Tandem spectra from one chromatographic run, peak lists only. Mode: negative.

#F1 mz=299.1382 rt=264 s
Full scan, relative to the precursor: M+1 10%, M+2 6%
130.0873	100

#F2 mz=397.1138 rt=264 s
130.0873	100

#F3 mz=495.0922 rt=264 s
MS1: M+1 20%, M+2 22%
130.0873	100
228.0619	9
299.1362	15

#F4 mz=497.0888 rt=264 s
130.0889	100
228.0661	11
299.1411	20
301.1299	7

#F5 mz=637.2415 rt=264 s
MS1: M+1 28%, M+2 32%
130.0857	38
299.1362	100

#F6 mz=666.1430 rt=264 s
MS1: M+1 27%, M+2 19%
130.0857	20
228.0598	7
299.1362	100
300.1432	6
301.1372	16

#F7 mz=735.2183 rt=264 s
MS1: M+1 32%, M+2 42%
130.0841	9
228.0661	5
299.1386	100
468.1871	4

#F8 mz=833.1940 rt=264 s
130.0857	6
228.0661	9
299.1386	100
397.1114	5
468.1932	11
566.1689	7

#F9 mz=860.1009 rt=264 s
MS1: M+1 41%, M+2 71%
130.0889	4
228.0661	23
299.1386	100
397.1114	12
468.1841	11
495.0808	14
566.1622	26
593.0611	3
637.2409	3
664.1505	5

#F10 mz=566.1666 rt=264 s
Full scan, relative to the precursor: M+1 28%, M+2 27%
88.0412	4
130.0873	100
228.0640	10
299.1362	74

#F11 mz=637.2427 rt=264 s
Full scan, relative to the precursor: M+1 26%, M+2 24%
130.0873	36
299.1362	100

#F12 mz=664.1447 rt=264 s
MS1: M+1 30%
130.0889	26
228.0619	11
299.1362	100
300.1383	4

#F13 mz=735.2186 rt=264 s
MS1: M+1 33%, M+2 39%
130.0857	10
228.0640	8
299.1386	100
300.1383	3
468.1902	5

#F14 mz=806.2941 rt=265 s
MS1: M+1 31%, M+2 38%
130.0873	6
299.1362	100
468.1902	6
637.2409	4

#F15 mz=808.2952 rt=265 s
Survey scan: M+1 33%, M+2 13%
130.0857	11
299.1386	100
300.1407	10
301.1372	24
468.1902	8
470.1868	4
637.2267	5

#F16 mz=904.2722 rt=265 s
130.0889	8
228.0640	4
299.1411	100
300.1383	4
301.1275	6
468.1841	12
566.1689	10
637.2409	20

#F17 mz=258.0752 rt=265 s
43.0185	8
89.0261	100
130.0904	34

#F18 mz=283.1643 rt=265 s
130.0856	100

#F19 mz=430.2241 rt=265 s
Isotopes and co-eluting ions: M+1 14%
71.0115	3
88.0398	73
129.0539	3
130.0888	18
146.0802	32
218.1060	53
430.2215	100

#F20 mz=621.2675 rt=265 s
130.0872	31
283.1647	100
299.1384	15
430.2186	8

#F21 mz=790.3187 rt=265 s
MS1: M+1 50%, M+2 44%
130.0872	7
283.1623	100
284.1657	3
299.1360	31
452.2084	14
621.2734	5

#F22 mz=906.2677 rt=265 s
130.0840	8
228.0638	3
283.1599	43
284.1634	5
299.1384	100
300.1454	8
301.1321	8
452.2084	6
468.1534	3
468.1929	22
469.1937	3
470.1682	5
524.1428	3
566.1451	3
566.1785	3
568.1495	6
621.2490	3
637.2227	13
637.2546	15
639.1892	5
639.2425	15
639.2603	3
693.1912	3
693.2245	5
735.2183	3
737.1932	5
808.2594	3
808.2994	3

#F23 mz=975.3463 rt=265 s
299.1360	100
468.1898	27
637.2368	70
638.2410	4
806.2832	20

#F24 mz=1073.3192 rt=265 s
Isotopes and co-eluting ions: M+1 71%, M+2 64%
130.0840	4
299.1360	99
300.1405	6
315.0938	4
468.1777	37
566.1551	26
635.2272	4
637.2368	100
638.2375	8
735.1497	4
735.2106	31
736.1901	4
736.2206	4
806.2912	74
807.2850	8
844.2244	4
904.2500	12
905.2686	4
975.2900	4
975.3295	13
975.3778	4

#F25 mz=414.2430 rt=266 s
88.0425	35
102.0582	9
116.0663	9
130.0904	100
146.0462	26
146.0836	17
147.0498	26
218.1060	35
281.1302	9
283.1505	17
283.1623	9

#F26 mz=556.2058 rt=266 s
88.0398	16
130.0856	3
218.1040	100
256.0589	4
299.1408	7
387.1555	16

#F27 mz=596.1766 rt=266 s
88.0385	13
89.0248	48
130.0872	28
146.0802	4
218.1040	100
228.0405	4
256.0567	17
257.0559	9
257.0650	4
257.9285	4
257.9804	4
258.0798	80
259.0626	4
283.1647	4
299.1408	50
300.1284	4
387.1361	13
425.1014	4
427.1144	13
498.2903	4
536.1912	9

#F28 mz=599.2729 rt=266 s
130.0791	6
130.0888	11
218.0977	8
258.0707	14
299.1214	6
299.1360	14
300.1405	6
333.1081	6
371.1640	6
403.1061	6
430.2186	100
431.2130	6

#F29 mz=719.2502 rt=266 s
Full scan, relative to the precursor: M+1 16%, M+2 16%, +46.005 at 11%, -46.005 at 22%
130.0856	8
212.0887	15
228.0617	4
256.0612	4
259.0762	4
283.1647	100
284.1563	4
299.0923	4
299.1335	44
333.1030	4
387.1417	4
430.2361	26
431.2305	4
452.2204	19
506.1152	4
506.1373	4
550.1711	4
550.2008	4
550.2766	4
551.0482	4
599.3220	4

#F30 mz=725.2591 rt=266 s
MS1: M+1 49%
88.0385	3
130.0888	5
212.0968	3
218.1040	80
256.0589	7
283.1647	14
299.1408	30
300.1405	3
353.0580	3
387.1583	100
388.1570	3
425.1072	26
430.2273	3
556.1893	7
594.1561	5

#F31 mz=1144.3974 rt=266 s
88.0385	8
130.0920	16
218.0998	56
256.0567	8
299.1311	39
300.1284	8
387.1527	100
388.1653	16
425.0899	8
425.1101	24
468.1807	16
556.1826	16
556.1959	8
594.1664	16
621.2665	8
637.2440	50
806.2912	66
807.0215	8
807.2810	8
974.9873	8
975.2549	8
975.3207	39
975.3515	24
975.3866	8
976.3435	16
976.3567	8
1084.1157	8
1144.4103	16

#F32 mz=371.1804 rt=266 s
71.0115	8
71.0518	3
88.0399	100
130.0856	6
138.0141	6
146.0463	33
146.0837	46
210.0800	3
218.1021	71
240.0868	9

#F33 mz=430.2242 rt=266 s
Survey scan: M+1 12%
88.0399	23
102.0540	3
130.0872	45
131.0876	3
146.0463	14
146.0786	8
146.0888	3
147.0499	3
164.0658	3
188.0489	3
212.0274	6
218.1021	28
240.0802	3
271.1025	3
299.1022	6
357.1652	3
430.2189	100

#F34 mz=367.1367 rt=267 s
74.0256	3
89.0249	6
100.0384	8
101.0232	6
102.0526	15
119.0340	7
130.0889	100
146.0463	79

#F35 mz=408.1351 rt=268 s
59.0159	5
83.0115	5
85.0103	13
88.0373	5
100.0370	5
113.0241	8
119.0340	5
119.0401	5
127.0204	5
130.0904	8
142.0495	10
143.1234	5
145.0309	26
147.0465	22
164.0694	100
169.0307	10
184.0642	5
187.0444	13
187.1097	97
205.0595	5
217.0512	21
228.0682	10
247.0646	8
307.0842	21
318.1017	8
408.1295	13

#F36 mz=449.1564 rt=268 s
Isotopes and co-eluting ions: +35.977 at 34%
83.0128	8
85.0090	22
100.0356	5
101.0232	5
119.0340	5
130.0840	12
142.0495	30
145.0309	29
154.0440	5
166.0479	10
168.0420	5
168.0529	8
169.0307	5
184.0604	5
187.0386	21
187.1155	13
217.0533	32
228.0661	25
246.0629	5
247.0624	100
248.0661	8
288.0853	5
318.0917	8
330.0941	10
348.1094	81
349.1116	5
431.1519	5

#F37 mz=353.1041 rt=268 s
59.0170	34
61.0177	5
89.0209	8
100.0412	10
101.0260	13
101.0514	5
102.0426	8
119.0340	10
120.0387	5
121.0384	8
130.0888	100
131.0940	39
132.0110	77
132.0918	40
146.0837	5
153.9969	5

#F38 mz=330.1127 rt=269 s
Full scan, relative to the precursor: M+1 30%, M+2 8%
71.0152	9
71.0531	9
73.0304	4
74.0220	9
85.0117	33
88.0413	100
89.0183	4
89.0276	4
102.0527	4
115.0213	4
116.0347	4
129.0462	4
130.0842	9
130.0890	9
145.0311	9
145.0412	4
146.0431	9
146.0804	84
150.0436	4
154.0476	4
161.0598	4
198.0461	4
210.0538	4
218.0981	22

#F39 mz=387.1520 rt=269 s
71.0140	4
88.0413	100
146.0465	20
146.0838	34
148.0452	16
164.0696	3
218.1002	66

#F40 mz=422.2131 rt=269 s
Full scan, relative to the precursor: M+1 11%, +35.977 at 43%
88.0413	11
116.0347	3
130.0874	3
157.1306	4
160.0645	14
201.1270	100
218.1044	8

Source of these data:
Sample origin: Homo sapiens
Instrument: ABI Sciex 6600 TripleTOF
Genotype: wild type
Strain: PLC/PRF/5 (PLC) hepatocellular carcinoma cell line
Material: Cultured cells
Sample: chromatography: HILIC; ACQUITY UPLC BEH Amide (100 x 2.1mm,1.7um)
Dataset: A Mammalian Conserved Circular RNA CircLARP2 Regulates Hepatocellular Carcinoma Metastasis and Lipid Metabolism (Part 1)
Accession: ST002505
